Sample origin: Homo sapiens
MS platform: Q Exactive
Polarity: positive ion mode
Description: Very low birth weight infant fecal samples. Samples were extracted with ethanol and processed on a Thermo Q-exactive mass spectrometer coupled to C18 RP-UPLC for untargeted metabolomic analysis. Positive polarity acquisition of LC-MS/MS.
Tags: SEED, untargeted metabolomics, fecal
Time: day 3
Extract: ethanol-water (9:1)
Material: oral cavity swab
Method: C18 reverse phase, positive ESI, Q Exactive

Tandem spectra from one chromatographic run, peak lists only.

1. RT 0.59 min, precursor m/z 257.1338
# mz	RA
87.0443	60
95.0490	77
97.0648	54
99.0441	89
109.0647	66
111.0806	66
140.0682	101
153.0546	72
239.0894	86
257.1358	999

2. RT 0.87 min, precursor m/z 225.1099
# mz	RA
95.0491	62
99.0440	62
109.0649	42
123.0804	42
125.0597	56
165.0910	45
183.0994	43
207.1009	39
207.1375	49
225.1098	999

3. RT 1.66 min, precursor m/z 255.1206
# mz	RA
99.0440	135
109.0648	148
135.0804	133
149.0961	134
169.0861	136
177.0910	161
195.1016	175
219.1019	132
237.1122	146
255.1202	999

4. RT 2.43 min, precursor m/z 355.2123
# mz	RA
95.0855	567
97.0648	790
99.0440	999
107.0855	616
109.0648	695
123.0804	612
125.0960	599
149.0961	531
153.0911	652
303.1588	560

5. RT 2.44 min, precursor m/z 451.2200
# mz	RA
81.0701	63
93.0699	65
99.0441	75
105.0336	66
107.0855	74
109.0647	67
123.0805	95
125.0961	106
165.0914	68
451.2192	999

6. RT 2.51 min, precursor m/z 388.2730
# mz	RA
97.0648	685
99.0440	999
107.0855	725
109.0648	758
111.0804	634
123.0804	679
125.0961	968
165.0911	639
183.1017	799
307.1894	631

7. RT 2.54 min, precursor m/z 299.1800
# mz	RA
95.0855	581
99.0440	960
107.0491	999
111.0804	566
123.0440	733
125.0961	717
137.0961	618
183.1017	640
265.1431	686
275.0571	563

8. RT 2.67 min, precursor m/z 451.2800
# mz	RA
95.0855	49
99.0441	51
107.0854	52
123.0804	75
125.0962	94
153.0910	62
227.1275	50
335.1454	52
433.2648	49
451.2761	999

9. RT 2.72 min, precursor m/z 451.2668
# mz	RA
83.0856	681
95.0856	588
99.0440	552
107.0856	577
111.0804	578
123.0804	667
125.0961	999
213.1117	578
227.1275	594
417.2488	703

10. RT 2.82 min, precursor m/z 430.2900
# mz	RA
81.0699	576
93.0699	512
99.0440	840
107.0854	660
123.0803	542
125.0960	999
133.1010	545
167.1067	516
209.1173	567
377.2325	750

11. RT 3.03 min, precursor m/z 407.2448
# mz	RA
81.0700	149
93.0699	119
95.0856	172
99.0440	124
107.0855	147
109.1012	157
123.0805	121
125.0960	217
291.1563	156
407.2407	999

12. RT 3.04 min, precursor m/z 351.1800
# mz	RA
81.0700	102
85.0648	86
93.0699	114
95.0855	137
99.0440	116
107.0855	128
109.0648	83
121.1011	86
123.0803	99
351.1776	999
